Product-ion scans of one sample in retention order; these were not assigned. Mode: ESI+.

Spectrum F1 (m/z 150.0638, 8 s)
#m/z|Intensität [%]
77.040|12
95.048|17
99.004|6
105.034|100
106.037|6
128.986|5
139.029|9

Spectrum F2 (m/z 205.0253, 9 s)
#m/z|Intensität [%]
84.960|100
98.987|59
102.972|15
105.035|15
116.997|26
135.005|20
138.968|7
144.993|18
153.021|5
156.975|39
163.006|15
174.986|36
181.015|12
184.967|11
192.989|6
197.013|18
200.993|5

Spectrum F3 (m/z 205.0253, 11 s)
#m/z|Intensität [%]
84.960|100
98.986|46
102.968|13
105.033|15
116.998|38
120.980|11
135.008|20
138.965|6
144.992|20
153.018|7
156.976|20
163.004|11
163.027|6
174.987|45
175.985|5
181.013|10
184.970|14
197.015|24

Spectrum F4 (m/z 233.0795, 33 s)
#m/z|Intensität [%]
86.098|39
98.978|64
105.039|42
132.104|34
143.003|60
143.040|45
145.018|50
147.030|37
161.012|47
170.997|40
174.985|50
197.011|42
198.933|44
207.015|40
215.089|100
216.941|39
231.086|47
233.080|66

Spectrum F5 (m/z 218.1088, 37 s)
#m/z|Intensität [%]
56.965|15
84.958|14
105.037|41
112.992|45
115.008|37
123.023|12
131.002|38
133.018|44
149.012|53
151.028|27
157.085|21
179.006|24
191.060|22
197.014|37
198.998|23
200.996|13
215.023|65
218.108|100

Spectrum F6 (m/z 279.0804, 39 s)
#m/z|Intensität [%]
112.992|32
115.007|29
131.002|31
133.018|41
136.077|66
145.018|33
151.029|40
163.029|42
181.039|31
189.045|52
191.061|100
207.055|90
209.071|74
214.145|43
219.055|65
236.951|27
237.064|40
251.082|24

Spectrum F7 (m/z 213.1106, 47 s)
#m/z|Intensität [%]
77.039|7
84.959|20
95.049|15
105.034|100
106.038|11
107.049|5
112.040|5
133.979|5
142.981|10
149.060|46
150.066|9
151.039|18
171.033|10
174.986|9
187.025|6
189.044|8
203.023|6
213.112|8

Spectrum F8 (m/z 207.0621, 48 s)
#m/z|Intensität [%]
84.960|43
98.987|14
115.054|24
117.058|19
118.065|100
130.067|23
132.081|36
142.066|24
143.072|54
144.080|54
146.061|95
147.065|14
156.975|16
159.092|19
170.060|20
174.984|67
184.970|36
188.071|15

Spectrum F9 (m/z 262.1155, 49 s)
#m/z|Intensität [%]
84.961|52
105.040|29
116.999|28
133.017|46
134.098|27
163.005|38
177.041|35
178.999|30
181.013|33
183.034|34
189.044|31
200.996|38
207.057|45
215.026|31
219.051|28
234.954|100
236.950|43
244.941|57

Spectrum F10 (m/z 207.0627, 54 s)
#m/z|Intensität [%]
84.960|16
105.036|10
115.055|23
117.057|19
118.065|90
119.069|10
130.066|18
132.082|27
142.065|25
143.073|44
144.080|49
146.060|100
156.977|11
159.091|19
170.060|15
174.986|40
184.968|13
188.071|10

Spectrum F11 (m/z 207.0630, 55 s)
#m/z|Intensität [%]
84.959|10
91.055|11
115.054|19
117.058|15
118.065|100
130.066|20
132.081|29
142.065|15
143.073|35
144.081|38
146.061|80
147.064|12
156.975|8
159.093|10
170.060|21
174.986|30
188.071|7
197.013|7

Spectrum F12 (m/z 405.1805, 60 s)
#m/z|Intensität [%]
105.034|3
141.024|2
159.034|2
181.055|10
199.065|43
200.069|3
217.076|100
218.078|7
227.060|10
233.074|2
235.087|30
236.090|4
245.070|80
246.075|8
247.073|2
263.080|37
264.083|3
341.164|5

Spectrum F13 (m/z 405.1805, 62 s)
#m/z|Intensität [%]
105.034|3
143.106|3
163.077|8
181.054|9
199.065|48
200.069|4
215.059|3
217.075|100
218.078|12
219.076|4
227.059|8
233.071|3
235.086|34
245.071|86
246.074|9
263.081|48
264.082|4
341.164|4

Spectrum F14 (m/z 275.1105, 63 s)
#m/z|Intensität [%]
98.977|4
118.046|4
191.023|5
198.932|13
199.064|6
207.056|4
216.943|18
217.075|10
217.105|4
231.082|7
234.953|100
235.952|6
236.950|6
252.962|29
254.962|4
258.965|6
259.117|8
275.109|26

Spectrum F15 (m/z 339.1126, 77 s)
#m/z|Intensität [%]
105.034|13
163.077|5
183.100|14
198.997|14
209.070|4
229.039|3
233.969|4
247.054|6
248.941|4
258.963|22
259.964|4
260.959|3
276.977|7
290.900|6
294.923|4
308.908|7
337.105|100
339.115|7

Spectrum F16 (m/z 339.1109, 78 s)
#m/z|Intensität [%]
105.033|13
163.078|10
181.083|7
183.100|15
197.013|5
215.021|8
215.055|6
217.071|6
227.026|6
233.074|6
258.963|22
268.050|6
276.972|6
285.067|7
296.927|5
308.907|5
337.105|100
339.108|7

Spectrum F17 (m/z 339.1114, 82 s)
#m/z|Intensität [%]
105.033|14
163.077|12
179.057|4
181.052|4
181.083|8
183.101|7
215.023|6
219.051|5
233.966|5
258.964|17
276.972|8
303.047|9
308.911|5
337.105|100

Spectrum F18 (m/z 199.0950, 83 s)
#m/z|Intensität [%]
95.049|7
122.950|8
125.003|12
138.964|12
140.961|11
150.955|6
153.021|6
156.973|32
158.970|18
163.031|6
174.985|100
175.984|6
176.980|58
185.047|6
191.025|6
192.985|9
194.993|15
197.015|8

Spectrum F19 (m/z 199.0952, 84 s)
#m/z|Intensität [%]
84.961|6
105.040|9
106.992|8
120.953|9
125.003|17
134.990|7
138.964|15
140.960|11
156.975|43
158.971|26
174.001|8
174.984|100
175.978|13
176.981|71
177.975|7
192.982|6
194.992|29
197.014|8

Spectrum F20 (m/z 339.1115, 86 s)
#m/z|Intensität [%]
105.035|13
181.084|6
187.026|4
197.014|5
215.024|9
233.076|10
233.972|7
258.962|24
259.961|5
276.976|5
290.899|5
295.918|5
303.048|8
310.909|4
321.057|5
337.105|100
337.202|6
339.112|4

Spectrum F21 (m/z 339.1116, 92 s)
#m/z|Intensität [%]
105.034|14
139.037|5
163.075|10
179.001|4
181.050|6
197.013|5
199.000|6
215.024|6
233.967|8
239.056|6
258.964|28
270.914|8
276.969|5
291.899|5
303.050|9
305.048|5
337.106|100

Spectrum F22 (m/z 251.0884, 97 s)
#m/z|Intensität [%]
84.962|5
108.082|5
139.039|9
147.044|6
160.991|5
163.026|5
174.985|9
179.006|7
183.037|6
197.014|9
198.929|8
215.021|8
215.060|5
216.941|22
227.025|7
234.952|100
235.955|7
239.063|6

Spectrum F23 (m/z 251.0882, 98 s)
#m/z|Intensität [%]
84.958|4
128.985|4
145.015|4
173.016|5
174.984|7
177.040|4
179.000|4
191.066|5
197.015|9
198.932|12
200.947|4
203.053|5
215.026|6
215.060|4
216.942|16
219.018|4
227.021|5
234.953|100

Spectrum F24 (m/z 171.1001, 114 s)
#m/z|Intensität [%]
68.998|8
78.998|7
84.960|5
86.960|5
88.953|5
91.055|6
111.008|100
112.012|5
126.032|27
134.941|4
141.055|33
152.950|4

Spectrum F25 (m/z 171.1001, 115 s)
#m/z|Intensität [%]
68.996|12
84.960|10
96.021|6
97.007|8
98.037|7
111.008|100
112.014|5
126.030|17
127.033|9
137.040|6
141.055|24

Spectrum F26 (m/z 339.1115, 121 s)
#m/z|Intensität [%]
105.035|21
130.087|6
137.060|7
163.075|11
198.995|5
203.062|4
207.060|5
233.969|6
258.964|23
260.961|5
276.976|5
290.902|5
308.907|7
337.106|100
337.187|4
339.114|9

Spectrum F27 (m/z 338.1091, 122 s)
#m/z|Intensität [%]
105.033|11
108.044|12
137.061|15
197.013|15
198.996|17
201.004|11
203.068|14
215.026|29
233.973|13
258.964|80
259.960|13
276.911|20
276.971|19
290.899|20
294.920|45
312.932|21
338.108|100

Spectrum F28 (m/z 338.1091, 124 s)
#m/z|Intensität [%]
105.033|13
139.033|16
197.012|15
215.023|17
221.079|19
233.966|31
234.121|12
252.911|14
258.963|74
259.958|21
276.908|22
276.976|26
294.920|68
295.919|14
308.912|25
312.933|28
314.924|14
338.109|100

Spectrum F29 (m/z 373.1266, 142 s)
#m/z|Intensität [%]
105.034|21
106.035|5
117.955|6
149.060|100
150.066|8
151.038|5
153.057|9
181.049|6
185.080|8
199.066|6
201.046|7
214.151|6
219.055|8
220.079|5
243.054|8
261.064|7
354.884|7

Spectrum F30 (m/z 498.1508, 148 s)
#m/z|Intensität [%]
153.056|16
154.060|6
167.070|5
170.058|5
185.082|100
186.085|10
194.058|5
197.082|8
209.081|7
219.019|5
227.091|7
237.032|5
251.127|12
259.066|8
317.084|13
403.091|7
471.111|5
495.148|6

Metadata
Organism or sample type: Homo sapiens
MS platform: impact
Material: Stool
Method: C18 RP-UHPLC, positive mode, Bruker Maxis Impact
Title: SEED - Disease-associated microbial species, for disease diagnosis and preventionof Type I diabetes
